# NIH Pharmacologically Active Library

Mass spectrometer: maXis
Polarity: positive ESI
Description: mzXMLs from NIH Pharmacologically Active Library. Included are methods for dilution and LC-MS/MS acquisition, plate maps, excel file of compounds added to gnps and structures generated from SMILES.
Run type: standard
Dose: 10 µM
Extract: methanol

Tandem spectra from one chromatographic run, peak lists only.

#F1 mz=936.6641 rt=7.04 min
178.7827 : 0.115
185.1101 : 0.142
227.1701 : 0.129
234.1220 : 0.115
271.1807 : 0.123
271.2143 : 0.159
273.1702 : 0.184
274.1678 : 0.173
274.2148 : 1.000
275.2199 : 0.497
276.2275 : 0.129
276.2744 : 0.106
279.7489 : 0.137
440.1412 : 0.142
496.2609 : 0.117
551.3071 : 0.123
552.3644 : 0.115
554.9824 : 0.137
670.3843 : 0.106
685.4193 : 0.380
686.4412 : 0.360
850.5634 : 0.117

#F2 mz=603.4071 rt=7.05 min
156.1110 : 0.110
175.1554 : 0.167
184.1663 : 0.090
196.0890 : 0.120
221.1835 : 0.074
236.9842 : 0.110
263.9013 : 0.082
305.8571 : 0.113
323.1292 : 0.128
331.1387 : 0.103
347.3775 : 0.074
355.0236 : 0.082
365.1070 : 0.167
383.1219 : 0.082
401.4944 : 0.087
487.3402 : 0.069
557.3941 : 0.136
561.3585 : 0.072
563.3928 : 0.077
601.3998 : 0.218
601.5170 : 0.087
603.4022 : 1.000

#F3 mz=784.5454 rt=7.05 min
107.0772 : 0.205
112.9532 : 0.128
122.0970 : 1.000
123.0907 : 0.136
124.0871 : 0.134
343.1836 : 0.116
357.8869 : 0.125
384.1550 : 0.119
485.0981 : 0.119
495.2698 : 0.219
501.8364 : 0.153
551.3281 : 0.136
552.3925 : 0.114
607.3875 : 0.131
608.3928 : 0.173
609.3967 : 0.122
663.4250 : 0.114
685.4394 : 0.398
686.4369 : 0.196
747.4548 : 0.142
751.9670 : 0.148
780.4818 : 0.119

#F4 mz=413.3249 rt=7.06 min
119.0839 : 0.199
121.0839 : 0.178
121.0992 : 0.203
147.1162 : 0.275
149.0945 : 0.203
156.9078 : 0.216
177.0492 : 0.212
194.9508 : 0.229
206.0879 : 0.199
212.9557 : 0.178
218.9603 : 0.191
244.1707 : 0.254
251.0204 : 0.246
252.0077 : 0.182
269.0265 : 0.186
271.0428 : 0.271
287.0339 : 0.233
305.0474 : 0.377
311.0726 : 0.182
316.1905 : 0.216
343.0916 : 0.271
413.3230 : 1.000

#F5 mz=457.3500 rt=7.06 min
78.9193 : 0.199
162.1059 : 0.220
194.8480 : 0.021
197.1580 : 0.133
203.0959 : 0.145
244.1241 : 0.112
258.2288 : 0.125
269.0346 : 0.137
289.1407 : 0.149
301.2108 : 0.170
306.0557 : 0.104
327.2424 : 0.116
412.4561 : 0.071
416.3822 : 0.166
438.4060 : 0.162
455.3313 : 0.158
457.3538 : 1.000

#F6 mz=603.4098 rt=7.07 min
240.1629 : 0.251
279.0404 : 0.168
284.8116 : 0.207
379.3177 : 0.196
381.2816 : 0.156
395.3176 : 0.240
424.9094 : 0.207
439.1856 : 0.201
453.2739 : 0.173
476.3098 : 0.190
476.3663 : 0.190
481.3749 : 0.168
482.3186 : 0.207
495.2550 : 0.168
511.8014 : 0.173
519.2895 : 0.156
557.4045 : 0.179
557.4656 : 0.190
566.8373 : 0.151
594.4503 : 0.251
601.5427 : 0.162
603.4133 : 1.000

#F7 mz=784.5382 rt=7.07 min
54.0420 : 0.117
81.8907 : 0.101
105.0705 : 0.101
106.0656 : 0.105
107.0731 : 0.131
117.0898 : 0.094
119.0904 : 0.094
122.0971 : 1.000
123.0947 : 0.224
124.0873 : 0.144
185.1156 : 0.131
327.0948 : 0.101
403.0639 : 0.096
439.2190 : 0.138
452.2786 : 0.105
495.2644 : 0.158
552.3282 : 0.125
607.3904 : 0.131
614.5173 : 0.117
685.4327 : 0.318
685.5007 : 0.109
686.4390 : 0.113

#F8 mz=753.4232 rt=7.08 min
92.0828 : 0.265
147.1132 : 0.295
224.0849 : 0.190
257.2000 : 0.175
313.9718 : 0.185
388.9330 : 0.185
431.7719 : 0.180
440.2081 : 0.270
448.0685 : 0.220
496.2743 : 0.195
509.2965 : 0.190
569.4038 : 0.180
608.4294 : 0.190
648.4442 : 0.310
664.4560 : 0.175
666.4738 : 0.180
685.4250 : 1.000
686.4333 : 0.400
687.4387 : 0.280
691.3809 : 0.170
691.4227 : 0.185
750.2763 : 0.200

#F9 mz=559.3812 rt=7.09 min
136.9230 : 0.179
149.0217 : 0.145
205.0549 : 0.112
213.1068 : 0.098
342.0528 : 0.098
359.1043 : 0.108
414.8810 : 0.118
422.1529 : 0.091
424.8521 : 0.101
425.3404 : 0.172
489.3289 : 0.115
493.1844 : 0.118
513.3932 : 0.142
529.9476 : 0.095
539.3818 : 0.095
542.2886 : 0.101
543.9398 : 0.132
545.2914 : 0.135
556.0732 : 0.095
556.4699 : 0.132
557.8229 : 0.135
559.3766 : 1.000

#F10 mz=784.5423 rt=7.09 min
49.9398 : 0.096
107.0746 : 0.077
112.0118 : 0.081
122.0962 : 1.000
122.9372 : 0.098
123.0947 : 0.122
124.0867 : 0.185
152.0742 : 0.075
334.1444 : 0.085
383.1416 : 0.085
414.2042 : 0.077
534.2310 : 0.085
551.3372 : 0.079
607.3840 : 0.085
608.3926 : 0.116
612.8854 : 0.079
663.4556 : 0.108
683.7354 : 0.081
685.4170 : 0.262
686.4281 : 0.112
688.4482 : 0.079
781.5168 : 0.112

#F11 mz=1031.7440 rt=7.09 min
148.0780 : 0.057
183.8829 : 0.057
224.0999 : 0.058
239.9749 : 0.059
252.8778 : 0.069
282.8200 : 0.057
289.7977 : 0.059
365.1376 : 0.066
367.6863 : 0.082
369.2981 : 1.000
370.1980 : 0.066
370.3000 : 0.174
370.3968 : 0.058
372.1613 : 0.062
373.2217 : 0.059
375.2624 : 0.080
397.8147 : 0.059
610.4587 : 0.076
655.3350 : 0.064
684.2767 : 0.062
685.4315 : 0.123
685.4852 : 0.061

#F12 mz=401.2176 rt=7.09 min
98.9560 : 0.382
109.0053 : 0.529
119.0871 : 0.520
133.8914 : 0.431
147.1213 : 0.431
185.1319 : 0.353
191.1426 : 0.912
208.9694 : 0.373
210.0497 : 0.392
225.0125 : 0.402
253.1028 : 0.382
262.2164 : 0.392
277.0757 : 0.441
278.0881 : 0.686
291.0765 : 0.402
323.8811 : 0.461
325.1540 : 0.451
352.6726 : 0.520
353.1773 : 1.000
353.9483 : 0.392
354.6706 : 0.539
367.4193 : 0.412

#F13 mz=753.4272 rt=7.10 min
94.0663 : 0.343
242.8167 : 0.163
245.2387 : 0.205
304.3277 : 0.167
336.1302 : 0.193
354.2704 : 0.197
378.2177 : 0.159
423.2851 : 0.372
495.2629 : 0.205
522.3327 : 0.180
551.3196 : 0.159
594.0816 : 0.205
598.3972 : 0.268
607.4185 : 0.184
648.4341 : 0.159
662.4567 : 0.159
684.7610 : 0.172
685.4341 : 1.000
686.4341 : 0.460
687.4521 : 0.297
692.9780 : 0.218
749.4970 : 0.276

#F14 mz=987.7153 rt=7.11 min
78.9688 : 0.109
120.0795 : 0.130
133.9766 : 0.097
181.0948 : 0.116
196.8451 : 0.097
233.2702 : 0.107
324.8777 : 0.104
325.2274 : 0.148
325.2705 : 1.000
326.2721 : 0.192
327.2178 : 0.102
329.1426 : 0.097
329.2581 : 0.141
330.2050 : 0.100
330.3027 : 0.097
363.1095 : 0.097
567.2260 : 0.107
614.3102 : 0.100
663.5175 : 0.100
664.4304 : 0.104
685.4318 : 0.734
686.4331 : 0.315

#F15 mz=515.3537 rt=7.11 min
93.9717 : 0.134
121.1047 : 0.134
177.0863 : 0.100
189.9589 : 0.137
230.0048 : 0.137
245.1545 : 0.119
247.1592 : 0.119
249.1784 : 0.122
275.1674 : 0.103
275.9173 : 0.184
277.3374 : 0.103
291.1036 : 0.116
315.2003 : 0.141
317.3276 : 0.116
341.2361 : 0.172
347.7078 : 0.106
362.7796 : 0.144
383.1766 : 0.106
391.9533 : 0.103
408.3315 : 0.103
465.1089 : 0.137
515.3544 : 1.000

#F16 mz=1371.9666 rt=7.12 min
243.9500 : 0.131
356.3300 : 0.131
362.8706 : 0.136
387.9484 : 0.166
402.9560 : 0.131
495.2607 : 0.401
496.2638 : 0.145
511.8780 : 0.136
551.3207 : 0.555
552.3169 : 0.338
607.3853 : 0.427
607.6099 : 0.154
608.3800 : 0.231
626.7495 : 0.148
663.4554 : 1.000
664.4462 : 0.709
666.4563 : 0.329
685.4357 : 0.237
708.5090 : 0.231
709.5003 : 0.175
710.3173 : 0.142
712.6001 : 0.145

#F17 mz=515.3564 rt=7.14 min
109.0968 : 0.459
121.0993 : 1.000
198.9675 : 0.853
212.0332 : 0.394
245.7907 : 0.082
247.8951 : 0.606
253.1781 : 0.410
263.1132 : 0.508
284.8016 : 0.459
295.0287 : 0.820
351.1903 : 0.508
357.0254 : 0.918
391.2602 : 0.262
395.1832 : 0.426
400.2120 : 0.770
426.0508 : 0.361
447.2937 : 0.590
499.2940 : 0.410
512.3600 : 0.443
512.4546 : 0.475

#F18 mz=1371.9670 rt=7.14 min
123.1160 : 0.105
222.0873 : 0.143
296.8503 : 0.126
370.7957 : 0.103
467.1715 : 0.129
495.2639 : 0.515
511.8871 : 0.108
551.3276 : 0.220
552.3339 : 0.244
607.3894 : 0.419
608.4034 : 0.304
608.8076 : 0.105
609.3994 : 0.110
618.7333 : 0.126
663.4602 : 1.000
664.3689 : 0.103
664.4561 : 0.447
665.4351 : 0.152
685.4350 : 0.178
686.4308 : 0.215
708.5112 : 0.300
709.5229 : 0.155

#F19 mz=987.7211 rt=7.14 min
85.8881 : 0.302
226.9543 : 0.272
259.9171 : 0.266
322.8254 : 0.308
323.1831 : 0.444
324.8024 : 0.260
325.2649 : 1.000
326.2136 : 0.290
326.2734 : 0.461
329.1643 : 0.331
374.0643 : 0.260
444.3856 : 0.278
447.1380 : 0.290
535.2988 : 0.290
551.3547 : 0.266
591.5956 : 0.254
607.7816 : 0.314
663.4509 : 0.278
685.4293 : 0.929
686.4504 : 0.645
703.4700 : 0.331
783.4431 : 0.266

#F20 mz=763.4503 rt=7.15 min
102.0869 : 0.274
177.0889 : 0.318
263.1357 : 0.357
301.0969 : 0.268
314.9672 : 0.261
326.7854 : 0.268
342.8373 : 0.274
430.7801 : 0.312
439.2026 : 0.471
456.8318 : 0.280
495.2543 : 0.274
496.2567 : 0.268
515.1614 : 0.248
650.0773 : 0.382
681.5566 : 0.363
685.4398 : 1.000
686.4357 : 0.611
687.4263 : 0.338
693.3292 : 0.261
721.4951 : 0.274
754.9667 : 0.293
760.0063 : 0.293

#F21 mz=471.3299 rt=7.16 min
122.0957 : 0.198
123.1116 : 0.174
131.0464 : 0.261
133.0751 : 0.251
136.0929 : 0.208
176.9062 : 0.150
185.1265 : 0.150
186.9562 : 0.121
214.1599 : 0.087
224.1059 : 0.174
293.1720 : 0.222
316.1481 : 0.126
339.1694 : 0.126
352.8259 : 0.198
368.3508 : 0.150
389.2354 : 0.184
439.2108 : 0.111
443.9200 : 0.126
454.4358 : 0.145
458.1899 : 0.140
468.9241 : 0.116
471.3236 : 1.000

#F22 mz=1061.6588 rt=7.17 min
227.1913 : 0.168
265.9716 : 0.168
297.2002 : 0.176
313.2353 : 0.180
332.8179 : 0.188
356.7021 : 0.203
358.3091 : 0.355
364.0622 : 0.176
390.2845 : 0.203
395.2030 : 0.180
395.3178 : 0.176
396.2383 : 0.176
397.3782 : 0.262
398.3259 : 0.285
399.0225 : 0.207
399.2066 : 1.000
399.3100 : 0.496
400.2047 : 0.496
400.3196 : 0.172
402.3186 : 0.184
404.2089 : 0.215
685.4232 : 0.348

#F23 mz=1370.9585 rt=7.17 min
162.9026 : 0.104
285.0032 : 0.114
310.9288 : 0.121
374.7691 : 0.139
437.8687 : 0.104
440.2089 : 0.109
495.2578 : 0.141
496.2708 : 0.153
551.3231 : 0.849
552.3284 : 0.151
553.3272 : 0.104
607.3876 : 0.658
608.3918 : 0.111
609.3871 : 0.121
611.4022 : 0.106
663.4503 : 1.000
664.4581 : 0.644
665.4631 : 0.173
668.4588 : 0.109
709.5029 : 0.136
709.7977 : 0.126
759.0684 : 0.119

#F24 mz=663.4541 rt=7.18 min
251.0468 : 0.074
307.1087 : 0.063
327.0779 : 0.311
328.0791 : 0.064
363.1719 : 0.048
383.1412 : 0.764
384.1416 : 0.134
385.1432 : 0.047
439.2025 : 0.918
440.2068 : 0.254
441.2083 : 0.064
495.2652 : 1.000
496.2689 : 0.267
497.2719 : 0.051
551.3289 : 0.416
552.3326 : 0.158
553.3286 : 0.043
607.3868 : 0.147

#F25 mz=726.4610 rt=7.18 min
685.4340 : 1.000
686.4376 : 0.471
687.4396 : 0.101

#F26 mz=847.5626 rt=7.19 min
155.0684 : 0.266
183.1011 : 0.271
184.1192 : 0.276
185.1087 : 0.276
186.0104 : 0.229
186.1146 : 0.365
284.8218 : 0.234
351.1717 : 0.234
355.2489 : 0.260
495.2730 : 0.229
516.7574 : 0.214
560.1476 : 0.250
608.4100 : 0.219
610.2454 : 0.250
679.9158 : 0.266
685.4313 : 1.000
686.4451 : 0.641
689.2789 : 0.219
768.3859 : 0.219
807.9960 : 0.276
808.0418 : 0.583
845.6068 : 0.214

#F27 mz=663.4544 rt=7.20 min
147.1168 : 0.056
251.0476 : 0.073
307.1066 : 0.068
327.0766 : 0.402
328.0811 : 0.081
363.1687 : 0.049
383.1402 : 0.932
384.1426 : 0.197
439.2026 : 1.000
440.2051 : 0.257
441.2075 : 0.055
495.2654 : 0.746
496.2686 : 0.339
497.2714 : 0.055
551.3282 : 0.312
552.3276 : 0.152
553.3356 : 0.043
607.3853 : 0.082

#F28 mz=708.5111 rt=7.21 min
147.1181 : 0.155
350.2994 : 0.149
363.1642 : 0.143
383.1415 : 0.266
439.2021 : 0.278
440.2024 : 0.224
441.2125 : 0.167
462.6655 : 0.140
495.1798 : 0.143
495.2683 : 1.000
496.2756 : 0.496
496.3177 : 0.164
497.2703 : 0.209
551.3261 : 0.612
552.3274 : 0.385
554.3315 : 0.146
607.3912 : 0.636
608.4012 : 0.146
609.4025 : 0.164
663.4512 : 0.302
687.4617 : 0.179
705.4780 : 0.164

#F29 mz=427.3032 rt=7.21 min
111.1205 : 0.166
145.0134 : 0.125
147.1181 : 0.200
148.1071 : 0.174
185.1156 : 0.196
189.0493 : 0.208
227.1372 : 0.140
249.3041 : 0.113
288.7788 : 0.177
291.0765 : 0.128
309.2045 : 0.128
313.2071 : 0.132
317.1716 : 0.170
355.6916 : 0.155
369.2872 : 0.143
372.2573 : 0.174
421.7482 : 0.064
424.3763 : 0.076
427.3072 : 1.000

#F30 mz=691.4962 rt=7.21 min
74.9361 : 0.131
115.0806 : 0.126
124.0827 : 0.120
207.9521 : 0.112
253.2573 : 0.099
322.8111 : 0.110
327.0697 : 0.150
383.1476 : 0.102
459.1830 : 0.120
495.2482 : 0.139
531.3138 : 0.104
543.0861 : 0.107
551.3185 : 0.120
603.0266 : 0.104
607.3912 : 0.118
622.5363 : 0.096
658.4671 : 0.115
663.4458 : 0.102
687.4383 : 0.396
688.4387 : 0.770
689.4519 : 0.219
691.4991 : 1.000

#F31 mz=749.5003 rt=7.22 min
184.8882 : 0.115
277.2181 : 0.118
294.1338 : 0.142
307.1221 : 0.151
315.1686 : 0.145
342.7488 : 0.133
368.3507 : 0.115
417.2722 : 0.130
495.2994 : 0.118
496.2567 : 0.112
498.2583 : 0.115
647.3349 : 0.109
647.4007 : 0.130
655.1262 : 0.157
685.4305 : 0.523
686.4229 : 0.157
686.4371 : 0.163
687.4459 : 0.192
691.4281 : 0.142
704.4839 : 0.109
747.3463 : 0.139
749.5011 : 1.000

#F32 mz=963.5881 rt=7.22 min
157.0899 : 0.140
166.0550 : 0.134
184.8847 : 0.125
233.7355 : 0.169
297.1658 : 0.134
297.2397 : 0.134
298.2591 : 0.128
299.1135 : 0.128
299.1384 : 0.137
299.1710 : 0.140
299.2025 : 0.210
301.1377 : 0.222
301.2005 : 0.155
302.0808 : 0.213
302.1511 : 0.134
328.1576 : 0.131
381.2195 : 0.128
486.7611 : 0.140
609.3774 : 0.128
685.4336 : 1.000
686.4365 : 0.356
687.4201 : 0.172

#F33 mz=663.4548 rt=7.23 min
147.1154 : 0.044
251.0464 : 0.108
307.1084 : 0.076
327.0785 : 0.361
328.0815 : 0.064
383.1405 : 0.615
384.1453 : 0.175
439.2014 : 0.864
440.2056 : 0.258
441.2078 : 0.063
495.2653 : 1.000
496.2661 : 0.283
497.2728 : 0.064
551.3275 : 0.391
552.3288 : 0.180
553.3339 : 0.051
607.3903 : 0.100
608.3933 : 0.047

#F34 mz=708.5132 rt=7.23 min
308.1136 : 0.168
381.1808 : 0.142
383.1346 : 0.301
384.1478 : 0.207
439.2055 : 0.923
440.2082 : 0.321
464.6624 : 0.151
465.3152 : 0.134
495.2650 : 1.000
496.2724 : 0.236
549.5572 : 0.188
551.3297 : 0.580
552.3297 : 0.165
574.6022 : 0.145
596.8648 : 0.148
607.3948 : 0.355
608.3972 : 0.222
663.4533 : 0.409
687.4799 : 0.159
690.4239 : 0.156
705.4672 : 0.179
706.4727 : 0.403

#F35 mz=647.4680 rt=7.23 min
129.9891 : 0.206
147.1181 : 0.239
164.9157 : 0.151
186.9127 : 0.179
226.9574 : 0.188
258.1266 : 0.174
261.9008 : 0.147
269.2438 : 0.147
274.0000 : 0.252
285.7867 : 0.211
347.2850 : 0.179
433.5150 : 0.161
473.2501 : 0.161
518.4692 : 0.183
523.2385 : 0.147
561.4055 : 0.284
573.3338 : 0.161
603.4081 : 0.179
608.3953 : 0.147
622.4223 : 0.156
645.4679 : 0.151
647.4648 : 1.000

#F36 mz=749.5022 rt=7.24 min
128.9542 : 0.157
177.1261 : 0.179
253.0864 : 0.132
337.7378 : 0.179
351.2091 : 0.201
352.8260 : 0.143
414.1194 : 0.187
563.7571 : 0.143
607.3948 : 0.150
660.0771 : 0.135
663.4358 : 0.139
664.3179 : 0.132
666.8287 : 0.135
677.2044 : 0.132
684.3760 : 0.135
685.4321 : 1.000
686.4427 : 0.278
686.8984 : 0.135
687.4357 : 0.139
691.3917 : 0.135
747.4010 : 0.128
749.5012 : 0.546

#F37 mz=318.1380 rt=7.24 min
77.0877 : 0.203
98.9224 : 0.249
105.0735 : 0.165
114.0108 : 0.590
117.0770 : 0.218
136.1115 : 0.146
138.0970 : 0.199
140.9983 : 0.188
141.0215 : 1.000
141.0456 : 0.161
142.0294 : 0.330
143.0198 : 0.667
143.0905 : 0.203
146.0692 : 0.314
148.0708 : 0.142
161.0909 : 0.169
164.1039 : 0.169
178.1208 : 0.180
218.1865 : 0.192
222.1349 : 0.172
256.1797 : 0.169
289.2221 : 0.161

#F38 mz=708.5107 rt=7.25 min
181.0949 : 0.118
200.9207 : 0.134
383.1442 : 0.342
384.1396 : 0.217
384.1789 : 0.120
439.1975 : 0.575
440.2046 : 0.348
444.9734 : 0.111
495.2657 : 1.000
496.2644 : 0.217
551.3276 : 0.459
552.2528 : 0.122
552.3291 : 0.172
553.3442 : 0.113
607.3871 : 0.568
608.3933 : 0.129
647.4062 : 0.149
663.4540 : 0.152
688.4870 : 0.147
705.4742 : 0.439
706.0859 : 0.120
706.4860 : 0.301

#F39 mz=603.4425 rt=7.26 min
104.0063 : 0.125
141.0172 : 0.125
163.9026 : 0.135
177.1288 : 0.138
203.0875 : 0.155
283.2622 : 0.151
349.0863 : 0.125
386.7853 : 0.095
388.2889 : 0.099
410.2000 : 0.125
416.2404 : 0.109
419.2099 : 0.122
442.2780 : 0.125
517.3632 : 0.243
528.4370 : 0.099
563.3920 : 0.138
576.6270 : 0.105
580.7061 : 0.118
583.3181 : 0.105
599.9664 : 0.109
601.8643 : 0.178
603.4380 : 1.000

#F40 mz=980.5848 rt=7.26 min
118.0654 : 0.222
129.9892 : 0.222
141.0244 : 0.485
143.0215 : 0.283
148.1033 : 0.252
161.0948 : 0.252
165.0665 : 0.258
178.1249 : 0.667
179.1176 : 0.242
184.8857 : 0.217
205.9195 : 0.252
250.1881 : 0.217
314.2149 : 0.333
316.1670 : 0.252
318.1351 : 1.000
319.1464 : 0.227
322.1608 : 0.242
323.1833 : 0.273
443.1658 : 0.247
607.3762 : 0.303
685.4199 : 0.515
686.4456 : 0.646

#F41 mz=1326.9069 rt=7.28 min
158.9640 : 0.068
379.9112 : 0.069
439.2027 : 0.194
495.2635 : 0.896
496.2616 : 0.203
496.3722 : 0.071
497.2693 : 0.112
520.7785 : 0.075
550.4814 : 0.071
551.3256 : 0.791
552.3270 : 0.309
553.3262 : 0.136
607.3857 : 1.000
608.3885 : 0.272
609.4003 : 0.120
644.6036 : 0.076
663.4474 : 0.905
664.4570 : 0.446
665.4555 : 0.149
666.4219 : 0.071
666.4667 : 0.078
685.4255 : 0.103

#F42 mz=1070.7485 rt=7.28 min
128.9542 : 0.112
144.1041 : 0.124
158.9238 : 0.117
220.1696 : 0.112
221.1760 : 0.266
222.1718 : 0.179
250.1810 : 0.638
266.1749 : 0.183
281.7200 : 0.103
288.2178 : 0.108
362.3031 : 0.110
377.0537 : 0.112
404.2238 : 0.138
406.2825 : 0.138
406.3634 : 0.128
429.2820 : 0.122
487.9345 : 0.106
513.2661 : 0.110
522.3148 : 0.110
685.4356 : 1.000
686.4409 : 0.940
687.4514 : 0.119

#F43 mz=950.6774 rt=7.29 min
288.2319 : 1.000
289.2332 : 0.319
290.1605 : 0.046
290.2466 : 0.046
685.4335 : 0.108
686.4466 : 0.049

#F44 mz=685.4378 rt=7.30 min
685.2765 : 0.006
685.4352 : 1.000

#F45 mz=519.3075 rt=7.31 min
117.0683 : 0.245
119.0883 : 0.200
154.1304 : 0.210
183.0794 : 0.195
183.7830 : 0.250
184.8936 : 0.380
198.0420 : 0.180
228.1371 : 0.180
243.1408 : 0.315
244.1399 : 0.185
244.2173 : 0.180
267.0892 : 0.200
298.3368 : 0.230
318.3174 : 0.190
336.2250 : 0.170
343.3201 : 0.185
401.2358 : 0.235
431.3708 : 0.175
441.7838 : 0.205
516.3909 : 0.290
517.3810 : 0.240
519.3091 : 1.000

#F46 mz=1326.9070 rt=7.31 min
135.0986 : 0.047
147.1108 : 0.053
379.2789 : 0.053
439.2001 : 0.196
440.2108 : 0.062
441.3781 : 0.055
468.3034 : 0.047
495.2628 : 0.612
496.2681 : 0.181
497.2665 : 0.047
497.2815 : 0.053
551.3245 : 0.662
552.3305 : 0.283
553.3325 : 0.080
554.3475 : 0.063
607.3878 : 0.837
608.3882 : 0.389
609.3842 : 0.103
663.4507 : 1.000
664.4500 : 0.491
665.4543 : 0.195
685.4171 : 0.072

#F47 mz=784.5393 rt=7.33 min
98.0612 : 0.086
106.0618 : 0.083
107.0743 : 0.133
118.1259 : 0.079
122.0714 : 0.069
122.0973 : 1.000
123.0930 : 0.201
124.0896 : 0.154
183.1710 : 0.063
301.2142 : 0.066
309.1414 : 0.092
312.1617 : 0.077
331.2039 : 0.060
439.1962 : 0.094
495.2579 : 0.222
551.3239 : 0.103
663.4536 : 0.069
669.4623 : 0.069
674.4462 : 0.062
685.4255 : 0.148
746.7422 : 0.074
781.4832 : 0.091

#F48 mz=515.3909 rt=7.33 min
143.9917 : 0.177
161.1065 : 0.177
204.1438 : 0.158
227.0622 : 0.146
243.9437 : 0.119
277.9907 : 0.169
282.1843 : 0.161
283.1849 : 0.161
287.2048 : 0.196
296.8330 : 0.123
306.1275 : 0.212
321.2216 : 0.185
326.9652 : 0.131
359.8250 : 0.131
361.2534 : 0.123
364.8067 : 0.185
382.0592 : 0.169
404.2195 : 0.165
489.2847 : 0.146
497.3656 : 0.154
513.4642 : 0.115
515.3931 : 1.000

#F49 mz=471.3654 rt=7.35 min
79.8805 : 0.142
123.1271 : 0.154
137.0045 : 0.133
143.0785 : 0.160
148.8273 : 0.135
174.0306 : 0.334
250.0630 : 0.952
274.1647 : 0.139
292.1029 : 0.139
306.1244 : 1.000
307.1273 : 0.250
315.3700 : 0.166
325.8111 : 0.135
329.2076 : 0.187
358.3240 : 0.163
362.1864 : 0.922
363.1870 : 0.392
418.2468 : 0.334
452.2957 : 0.135
464.2981 : 0.172
469.3250 : 0.151
471.3629 : 0.853

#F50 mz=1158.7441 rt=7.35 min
337.0686 : 0.044
362.1818 : 0.044
391.3980 : 0.049
418.2526 : 0.040
419.2491 : 0.067
451.1869 : 0.040
462.4001 : 0.044
496.2922 : 1.000
497.2959 : 0.403
498.3015 : 0.151
609.3823 : 0.054
685.4324 : 0.976
686.4319 : 0.600
686.5039 : 0.050
687.4404 : 0.155
688.4249 : 0.049

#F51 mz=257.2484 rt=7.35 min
142.0898 : 0.731
149.0168 : 0.577
156.8879 : 0.827
170.0956 : 0.808
171.1032 : 0.673
183.0849 : 0.673
184.1178 : 0.731
185.0859 : 0.789
198.1289 : 0.615
200.1005 : 0.731
217.1118 : 1.000
217.8661 : 0.769
225.8881 : 0.539
240.1753 : 0.673
244.1708 : 0.693
245.1265 : 0.654

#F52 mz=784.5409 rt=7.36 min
88.9247 : 0.109
107.0723 : 0.176
122.0971 : 1.000
123.0935 : 0.167
124.0849 : 0.270
252.1562 : 0.107
313.2282 : 0.098
363.7508 : 0.103
383.1380 : 0.103
396.2482 : 0.094
419.1200 : 0.103
439.2082 : 0.151
452.3168 : 0.109
495.2751 : 0.184
496.2661 : 0.144
593.4172 : 0.119
607.3882 : 0.182
608.3868 : 0.151
627.3725 : 0.096
664.4561 : 0.132
686.4313 : 0.111
687.4290 : 0.109

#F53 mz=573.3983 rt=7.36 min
133.0889 : 0.136
147.1181 : 0.128
155.9992 : 0.131
185.1238 : 0.116
263.0906 : 0.111
310.0765 : 0.090
342.2669 : 0.075
385.2209 : 0.109
400.8254 : 0.070
409.1524 : 0.116
419.2504 : 0.080
443.8026 : 0.070
444.2891 : 0.090
471.1333 : 0.097
496.2966 : 0.102
497.3080 : 0.085
531.1900 : 0.073
535.3696 : 0.107
552.3600 : 0.097
558.3260 : 0.145
571.5098 : 0.109
573.3954 : 1.000

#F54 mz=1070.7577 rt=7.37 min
150.0878 : 0.161
166.0858 : 0.113
206.1480 : 0.102
221.1721 : 0.290
222.1759 : 0.111
250.1792 : 0.394
251.1754 : 0.177
266.1638 : 0.118
267.1853 : 0.109
355.0727 : 0.107
358.3043 : 0.207
359.3119 : 0.105
371.1140 : 0.122
405.2666 : 0.120
406.3152 : 0.107
413.2671 : 0.148
414.2801 : 0.102
578.3486 : 0.111
676.3035 : 0.105
685.4300 : 1.000
686.4349 : 0.368
687.4493 : 0.190

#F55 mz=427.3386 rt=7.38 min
140.1441 : 0.148
145.0398 : 0.160
173.1332 : 0.114
184.0962 : 0.133
187.1441 : 0.137
191.1817 : 0.133
220.1666 : 0.163
244.2113 : 0.148
257.1172 : 0.163
257.8006 : 0.118
307.2792 : 0.221
310.1152 : 0.129
311.2940 : 0.152
317.1966 : 0.167
379.1629 : 0.160
408.2875 : 0.133
411.2285 : 0.114
411.2729 : 0.186
424.3847 : 0.125
425.2935 : 0.171
425.4063 : 0.163
427.3446 : 1.000

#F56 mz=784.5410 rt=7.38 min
64.9391 : 0.060
78.0202 : 0.066
106.0685 : 0.060
107.0718 : 0.113
115.0742 : 0.065
122.0975 : 1.000
123.0951 : 0.131
124.0904 : 0.105
125.0938 : 0.122
141.1638 : 0.058
185.1211 : 0.067
266.1632 : 0.058
275.9472 : 0.057
439.2170 : 0.117
440.2000 : 0.065
452.2996 : 0.067
453.3038 : 0.058
495.2658 : 0.104
551.3304 : 0.083
607.3975 : 0.096
685.4214 : 0.089
686.4395 : 0.087

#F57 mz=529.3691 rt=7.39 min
107.9668 : 0.076
140.1454 : 0.117
156.9553 : 0.105
201.1097 : 0.093
250.1408 : 0.076
293.1891 : 0.086
345.8252 : 0.122
387.1649 : 0.117
402.4529 : 0.105
402.8244 : 0.076
408.1949 : 0.103
411.2648 : 0.100
415.1244 : 0.086
426.3180 : 0.081
441.3407 : 0.107
445.9563 : 0.100
467.2663 : 0.079
483.3641 : 0.103
507.1117 : 0.081
510.3483 : 0.103
527.3876 : 0.091
529.3712 : 1.000

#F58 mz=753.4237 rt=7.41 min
94.0674 : 0.260
155.0561 : 0.228
169.1909 : 0.284
236.7638 : 0.200
251.1965 : 0.214
291.8921 : 0.195
494.3123 : 0.219
496.2539 : 0.223
533.3575 : 0.228
551.3643 : 0.186
647.4414 : 0.181
665.4344 : 0.205
681.4736 : 0.228
681.9517 : 0.214
685.4404 : 1.000
686.4410 : 0.298
749.4591 : 0.186
749.4973 : 0.233
749.9605 : 0.251
750.4965 : 0.214
750.9989 : 0.270
751.4738 : 0.437

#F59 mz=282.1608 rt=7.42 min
105.0452 : 0.218
107.0484 : 0.206
110.9066 : 0.142
120.0577 : 0.449
120.1004 : 0.158
123.0807 : 0.174
147.0650 : 0.177
148.0877 : 0.146
163.1119 : 0.187
183.0635 : 0.351
184.0746 : 0.161
198.0912 : 0.177
222.0903 : 0.180
223.1296 : 0.168
224.1088 : 0.146
226.0965 : 1.000
227.1018 : 0.196
228.9195 : 0.215
236.8496 : 0.149
238.1316 : 0.146
252.1183 : 0.158
282.1635 : 0.193

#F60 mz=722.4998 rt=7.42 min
439.2007 : 0.055
495.2675 : 0.104
551.3288 : 0.047
685.4337 : 1.000
686.4371 : 0.213
